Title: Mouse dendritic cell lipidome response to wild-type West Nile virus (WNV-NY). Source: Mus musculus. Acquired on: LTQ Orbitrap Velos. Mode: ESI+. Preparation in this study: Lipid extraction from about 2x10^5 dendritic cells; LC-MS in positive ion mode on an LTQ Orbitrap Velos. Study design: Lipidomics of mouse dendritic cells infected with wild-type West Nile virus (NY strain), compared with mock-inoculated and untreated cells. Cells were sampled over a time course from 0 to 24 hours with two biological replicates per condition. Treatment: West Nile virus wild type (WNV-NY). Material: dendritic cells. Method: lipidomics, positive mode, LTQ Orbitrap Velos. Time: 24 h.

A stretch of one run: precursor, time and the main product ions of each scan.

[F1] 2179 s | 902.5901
218.2464/190|255.2124/176|327.3408/89|381.1219/44|415.4752/70|443.3553/107|469.2744/115|473.4312/212|556.3857/83|565.9880/106|603.5886/488|620.5502/113|621.6353/163|650.3558/56|685.5366/103|687.6903/79|709.0920/68|712.5925/67|719.7212/92|728.2783/183|738.7896/84|857.7836/237|858.9187/181|867.7024/70|884.3413/209|885.7655/999

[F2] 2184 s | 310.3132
95.0919/100|109.1412/48|111.1150/74|113.9083/58|123.1434/44|125.1048/62|128.0630/127|135.0594/81|142.0944/293|149.0695/154|156.2046/237|163.2058/54|170.1561/203|177.1655/46|181.2034/36|184.1883/277|191.1049/41|198.1609/362|209.0952/34|212.2352/251|226.2152/427|228.2081/91|240.2645/270|247.2232/720|254.2993/338|275.2865/542|293.2799/999|294.0231/60

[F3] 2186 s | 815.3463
184.1097/28|194.9648/999|195.8709/36|199.1765/23|219.2669/78|401.3276/26|559.5858/36|597.3906/26|621.6210/21|674.5419/23|713.7396/29|717.6560/32|724.7190/22|730.4567/46|770.5117/23|797.6755/486|798.7205/188

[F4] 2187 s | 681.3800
195.0620/108|217.0543/121|265.1663/82|311.3058/69|329.1069/73|336.2576/120|346.0190/75|353.2021/135|371.4014/73|385.8282/85|397.2531/79|429.2192/78|443.3446/91|465.3634/66|475.1942/811|566.4063/137|587.6693/77|621.4237/131|622.2751/999|623.5861/68|625.5097/174|628.3051/142|645.6812/86|649.3773/420|663.5158/202|664.4774/126|669.4714/87|672.1510/89

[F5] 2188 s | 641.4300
110.1376/33|130.9922/36|134.0898/34|199.9668/39|219.1759/999|227.9657/37|235.8545/37|282.8895/36|297.2772/34|423.3276/98|424.9695/38|585.2603/65|634.0958/35

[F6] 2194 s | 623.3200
147.1180/47|148.1215/23|189.1653/16|190.1683/12|223.0529/7|224.0570/7|239.0488/12|240.0521/8|244.9991/36|246.0030/9|279.1178/6|280.1192/9|295.1116/17|296.1153/14|321.0305/15|322.0347/8|352.1788/6|377.0943/22|378.0978/31|379.0985/13|433.1576/154|434.1606/275|435.1633/140|510.1910/11|511.1957/6|566.2594/8|623.3223/999

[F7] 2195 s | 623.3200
239.0150/57|242.2302/47|243.2048/62|244.8463/47|271.2365/62|272.2404/86|273.2613/59|279.1337/46|280.1084/58|295.1169/57|335.1929/77|336.2006/85|337.1658/72|351.2982/58|352.1677/60|377.1281/112|378.1268/126|417.1962/239|433.2299/556|434.2027/999|435.2012/263|454.1488/96|455.2377/49|509.2750/80|510.2380/293|511.2405/308|566.3102/395|567.3057/855

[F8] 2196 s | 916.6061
279.2784/110|279.9385/64|311.2738/139|335.1625/295|453.0143/69|457.5366/70|509.2563/175|515.4385/79|548.5392/381|565.2606/185|621.4311/999|624.4946/208|636.5385/155|637.4852/398|638.2657/80|646.5627/98|652.5417/210|688.5217/131|710.3633/69|754.5372/108|816.6888/156|844.6595/177|858.6348/87|860.5728/222|872.3832/63|881.6265/188|898.2134/59|899.6990/138

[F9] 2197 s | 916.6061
235.2748/68|280.3457/64|369.3000/63|413.3452/63|457.2202/55|459.1535/42|487.6793/52|509.3070/224|523.9335/64|565.3105/140|581.6056/59|589.5803/128|621.3204/999|631.7787/37|637.4409/173|639.5372/79|710.4647/87|725.6069/95|726.3695/94|774.4586/45|811.1077/59|816.6072/40|830.7036/36|831.7208/91|871.7089/43|881.6066/65|898.4636/80|899.4406/312

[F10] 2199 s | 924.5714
221.0948/85|227.0970/68|313.3503/169|366.3314/119|481.4961/57|523.3493/99|555.1960/125|569.6917/146|606.4153/79|614.2158/197|627.4437/333|654.3810/265|675.8641/188|682.8693/91|706.8805/130|739.2976/144|743.8702/222|810.5454/63|823.1927/190|830.4398/110|861.2268/143|864.3931/185|879.6774/232|892.7583/215|904.7146/257|906.4702/999|907.6146/351|921.1636/200

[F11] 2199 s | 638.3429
337.0258/58|354.1982/30|359.2086/22|393.0901/54|394.0941/83|459.4001/24|470.1161/25|525.1818/93|526.1881/248|581.2429/121|582.2495/999|621.3104/26

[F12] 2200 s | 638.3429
526.4052/29|581.3344/123|582.2943/888|583.2255/42|621.3386/999

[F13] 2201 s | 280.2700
149.1458/28|151.1385/20|163.1906/24|165.1668/38|179.1719/25|184.2072/36|210.2108/21|224.2590/29|245.1909/432|262.2738/77|263.2180/999

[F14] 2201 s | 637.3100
353.1902/38|393.0892/67|525.1836/205|581.2465/999|637.3044/325

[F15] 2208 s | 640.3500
108.9528/64|112.9090/62|112.9788/74|118.8877/69|147.1198/74|162.8544/72|257.7710/62|282.1763/61|297.2788/104|298.8716/70|331.1338/407|332.1355/392|339.0322/69|370.1870/107|377.0947/183|378.0977/98|387.1997/131|388.2008/297|395.0947/149|433.1560/279|434.1601/341|500.7115/77|527.1883/164|528.1921/299|561.0863/56|582.5278/73|583.2504/203|584.2546/999

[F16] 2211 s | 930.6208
310.3669/593|311.3669/45|314.3115/29|621.3790/999|622.4006/44|623.0664/28|639.4548/21|647.9784/29|674.5048/22|851.1100/42|869.8306/24|895.7129/22|912.6102/88|913.8271/49|914.6013/41

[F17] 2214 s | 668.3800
271.2076/21|272.2119/33|279.1166/39|280.1203/43|335.1801/30|336.1831/47|337.1857/38|434.1605/22|435.1638/24|454.1308/31|455.1324/32|509.1881/35|510.1934/147|511.1951/252|566.2556/54|567.2587/139|622.3192/118|623.3223/999

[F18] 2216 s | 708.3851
94.0136/47|167.0930/43|184.0748/67|188.2327/44|223.8083/43|271.2067/60|279.1169/81|281.1942/43|291.2458/182|292.2482/202|335.1819/72|419.0597/50|433.1625/62|446.1638/45|509.1870/318|554.7058/45|565.2538/96|606.9428/45|621.3154/999|662.2005/44|678.3568/104|682.3613/43

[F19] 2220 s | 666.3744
215.1449/26|223.0534/30|271.2079/66|279.1168/88|335.1798/108|433.1579/41|453.1271/59|509.1894/367|565.2523/161|621.3152/999

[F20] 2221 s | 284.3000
97.0327/32|102.1375/33|114.0917/22|116.1557/22|124.1122/21|137.1221/22|139.1372/20|142.1738/27|152.1720/30|158.1151/44|185.2305/30|186.2310/65|193.2200/41|199.2415/55|200.1883/35|213.1912/21|214.2234/45|227.2228/32|242.1848/38|247.2793/83|249.2441/471|266.3302/320|267.2228/999|268.1888/20

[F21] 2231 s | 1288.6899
628.1211/45|667.3661/190|668.3287/126|683.3331/999|684.3580/473|685.3981/147|974.3319/136|1020.6858/55|1150.2140/54

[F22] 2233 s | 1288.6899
652.2487/112|653.2005/71|667.3025/408|668.4541/538|683.3860/999|684.3535/831|685.7030/33|789.6248/45|1003.6211/45|1007.4526/37|1018.4694/74|1112.8240/54|1171.0490/68|1203.6310/48|1249.4060/60|1256.8829/92|1270.6359/56|1288.6895/144

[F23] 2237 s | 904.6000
258.2177/92|311.2749/421|312.8781/62|321.3464/28|355.2715/57|437.5212/95|468.0260/64|551.5528/61|558.4819/72|603.6968/44|605.0369/133|605.6936/227|621.5847/86|622.5636/67|623.5487/168|636.5369/89|649.2949/92|726.2085/212|768.4971/52|769.6935/61|848.4045/56|852.3585/103|860.5780/261|886.6213/31|887.6880/999|888.3552/145

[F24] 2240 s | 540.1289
201.0374/61|219.1627/76|282.2430/161|302.1606/77|311.3651/82|329.3649/68|355.2054/44|370.0980/69|378.3528/61|387.2037/45|431.3794/49|451.5388/60|453.4181/46|455.5493/50|467.4115/55|477.4613/187|480.1957/85|482.3316/62|484.5273/181|494.2974/69|495.4664/206|496.2369/56|507.2281/45|521.5525/297|522.4196/338|523.2770/999|524.0509/72|531.9807/117

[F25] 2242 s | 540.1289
199.1782/43|245.2115/33|300.3303/72|312.1419/34|329.1819/52|339.9527/67|346.4301/63|384.1179/37|414.3743/36|417.8681/105|418.4796/33|424.3287/42|467.4276/55|468.4790/183|477.7020/91|479.6551/65|481.9535/53|484.3146/130|495.4732/152|498.3558/34|505.1447/82|505.9759/48|507.1252/93|521.4250/218|522.7743/999|523.4387/928|528.1245/45|534.9332/145

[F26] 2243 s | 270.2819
95.1096/23|124.0664/37|135.0456/28|138.0089/28|139.0976/39|158.1812/999|198.1493/28|202.1860/20|211.7776/33|215.2004/61|226.0108/25|229.1008/51|234.2662/31|235.1541/71|252.2452/248|253.3149/192

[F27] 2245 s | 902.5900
221.0938/200|300.1211/90|311.2313/731|339.2425/194|354.2957/130|369.2021/91|443.3353/330|473.4786/143|485.4342/153|515.4885/139|564.7193/158|602.5321/187|603.5929/581|605.2061/158|620.8023/75|633.9722/121|645.5241/279|681.6292/262|683.0223/215|732.2007/153|797.3048/75|807.7390/161|820.4293/138|827.5388/117|842.2925/288|856.5586/170|885.1051/447|885.7413/999

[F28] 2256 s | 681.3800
195.0431/33|294.2453/42|310.2606/32|396.1809/43|397.4474/70|423.5179/33|425.3066/36|431.2645/32|449.4656/31|479.3418/44|540.8737/63|551.3560/61|556.0332/56|597.1581/41|621.2735/102|622.3547/999|623.4081/69|625.3264/171|636.4357/58|637.3978/100|644.5261/74|651.6516/62|652.5904/58|663.4139/213|664.8289/241|666.0983/30|668.1865/31|673.2734/40

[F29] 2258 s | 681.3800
195.0284/79|202.0104/37|237.2913/33|261.7837/33|399.4380/58|407.9666/75|425.3469/69|428.2075/34|468.8429/52|493.5662/48|499.9940/63|559.1750/46|603.5531/34|604.4291/38|608.4949/33|609.6041/40|621.2652/250|622.3687/999|636.3167/208|637.4446/54|645.1620/100|645.9720/41|649.4382/43|658.6868/62|663.5638/298|664.3212/181|665.5165/107|672.5314/135

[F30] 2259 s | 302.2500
118.0698/33|135.0864/48|149.1825/44|161.1425/110|180.0123/65|186.8955/34|192.0726/48|192.7819/102|199.1846/102|220.2740/31|223.1018/91|224.2752/78|227.0699/65|228.0283/157|238.1651/86|241.1998/243|241.9367/248|244.2063/26|246.2206/78|256.1072/65|257.1233/104|267.0863/169|274.0623/213|281.8430/66|284.2869/596|285.1710/163|288.1336/160|302.2510/999

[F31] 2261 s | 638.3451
165.0322/134|166.0348/14|229.1003/27|241.0643/61|242.0662/23|297.1266/73|298.1304/50|337.0247/15|353.1901/645|354.1935/472|393.0894/40|394.0912/26|525.1611/27|525.2259/99|526.1710/82|526.2359/114|581.2872/348|582.2233/231|582.2982/599|638.3523/999

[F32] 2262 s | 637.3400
147.1181/76|165.0326/537|173.0378/23|189.1656/24|229.1010/69|239.0492/29|239.0853/61|241.0646/202|297.1278/264|337.0266/190|353.1905/999|354.1935/31|393.0899/235|469.1189/54|525.1724/185|525.2361/168|581.2263/183|581.2997/277|637.3492/148

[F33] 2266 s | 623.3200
147.1180/29|148.1212/16|189.1654/10|190.1684/8|223.0530/6|239.0481/9|240.0513/5|244.9991/21|246.0039/7|279.1160/5|295.1121/11|296.1157/14|321.0320/12|322.0337/7|377.0942/20|378.0973/22|379.0999/8|433.1574/117|434.1605/209|435.1631/112|510.1935/7|566.2543/9|567.2591/6|623.3221/999

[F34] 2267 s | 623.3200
215.1986/36|241.1123/39|242.1671/54|243.1967/33|271.2126/67|272.1708/79|273.2101/50|279.0767/33|280.1305/33|335.1334/60|336.1964/119|337.1497/76|361.0923/55|377.1191/60|378.1644/59|417.1537/386|433.1496/287|434.1587/463|435.1313/113|454.1856/42|455.2169/41|509.3487/48|510.2195/220|511.1883/356|565.3043/50|566.2968/317|567.2684/999|623.3139/777

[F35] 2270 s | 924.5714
287.2054/220|315.2239/148|379.9465/474|404.1235/272|488.2247/646|506.4395/230|544.5720/509|643.3682/177|703.1627/406|756.6710/144|784.6443/513|834.4792/276|836.9977/376|869.0778/441|871.7400/999|877.0024/251|880.5247/444|906.2196/504

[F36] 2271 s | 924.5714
428.7824/197|488.5284/103|537.0738/181|568.3925/167|628.4553/320|645.2215/95|660.3354/97|715.3969/82|746.4078/171|773.8053/231|810.5684/304|839.4088/117|840.3707/155|864.6261/141|867.4259/211|880.1824/178|886.9717/280|895.4838/200|907.0753/999|907.7610/307|913.4899/492|916.5557/189

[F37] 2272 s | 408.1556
144.1811/35|196.2337/22|221.2583/23|243.1650/25|261.2851/48|277.2475/38|278.2261/627|279.2415/24|280.2858/43|281.3018/28|293.2283/70|295.1705/70|296.1678/35|308.2280/118|310.3003/311|312.2531/999|340.2617/28|342.2591/406|344.3419/82|348.3077/127|363.3850/66|372.2283/25|374.1338/605|391.4080/399

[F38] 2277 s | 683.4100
353.1903/123|354.1938/117|526.2257/30|581.2847/78|582.2884/355|637.3459/62|638.3505/999

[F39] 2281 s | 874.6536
311.2866/780|311.8928/40|355.3274/21|443.3125/65|487.5158/20|769.6289/23|813.7139/37|857.0626/100|857.7068/999

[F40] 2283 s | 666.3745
215.1448/27|223.0537/30|271.2079/64|279.1167/86|335.1799/112|433.1577/45|453.1263/69|509.1895/399|565.2527/153|621.3155/999

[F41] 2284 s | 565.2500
215.2041/50|241.2615/46|243.2077/22|271.1949/113|279.1235/55|282.2865/73|284.3505/45|335.1700/199|377.1794/22|453.1905/74|509.2266/999|510.2579/24

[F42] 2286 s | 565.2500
215.1570/40|241.2018/35|271.2403/110|279.0578/65|282.2295/58|335.1775/169|453.1499/80|509.2231/999

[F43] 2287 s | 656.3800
599.2303/34|600.2130/61|607.1259/21|611.3961/424|612.2661/30|638.4171/113|639.3871/999

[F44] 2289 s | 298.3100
97.0486/10|111.1014/14|128.0886/11|150.1425/14|153.0407/12|163.1794/14|171.2004/21|177.2150/17|200.0916/9|212.2234/23|213.1043/13|226.2668/78|227.2182/9|238.1738/38|241.0696/14|242.1157/25|243.2378/240|244.2068/295|245.1815/33|255.2856/14|262.2905/33|263.3112/102|270.2070/10|271.0207/10|280.2202/141|281.1852/269|282.1156/11|298.3113/999

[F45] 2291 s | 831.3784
116.9689/303|195.0375/999|311.2965/107|312.3000/33|353.1900/29|581.2828/51|637.3459/105

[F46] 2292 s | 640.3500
165.0323/119|166.0353/61|167.0372/37|241.0632/33|242.0674/32|243.0681/27|297.1276/31|298.1302/49|299.1318/59|353.1904/183|354.1938/423|355.1959/478|356.1992/290|526.2231/23|527.2272/110|528.2296/136|582.2880/36|583.2907/414|584.2924/813|640.3560/999

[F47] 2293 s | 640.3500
315.2619/28|353.2018/34|354.2052/82|355.2208/93|356.2877/22|527.2478/42|528.2360/54|582.2831/177|583.3327/928|584.3124/999|585.2403/46|623.5245/95

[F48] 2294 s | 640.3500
353.2680/41|354.2227/109|355.1735/97|356.1817/35|526.3055/24|527.3667/62|528.2485/44|582.3821/184|583.3621/999|584.3303/955|585.3610/30|622.8948/26|623.5635/124

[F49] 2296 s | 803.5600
203.1741/81|219.1178/999|220.0690/908|221.0999/187|311.3489/35|345.0012/34|367.2848/39|546.6870/34|561.3132/39|618.1356/56|697.6395/44|719.2975/34|729.5415/73|730.3970/107|743.4827/58|744.5729/50|745.5909/73|746.8809/42|750.7875/117|752.6528/61|757.7054/35|768.4916/86|772.0232/69|782.6349/35|784.2174/34|785.2334/86|786.4303/673|803.5640/70

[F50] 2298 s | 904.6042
233.0875/219|295.0670/203|311.2398/999|351.1429/195|355.4391/242|383.1627/191|443.3110/182|488.2705/184|489.2482/173|515.5642/391|593.1593/175|603.4763/833|612.2616/312|616.4973/198|621.3207/391|675.4328/325|780.7209/226|806.6261/205|819.7328/241|820.8909/151|825.6399/250|841.4633/247|855.7264/478|872.5742/200|886.4552/488|887.6512/599|888.7604/218|890.1501/247

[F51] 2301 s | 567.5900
284.2390/999|285.2440/34|286.1947/33|495.5061/164|509.3041/30|510.2606/72|511.2977/196|549.4794/88|550.4683/34
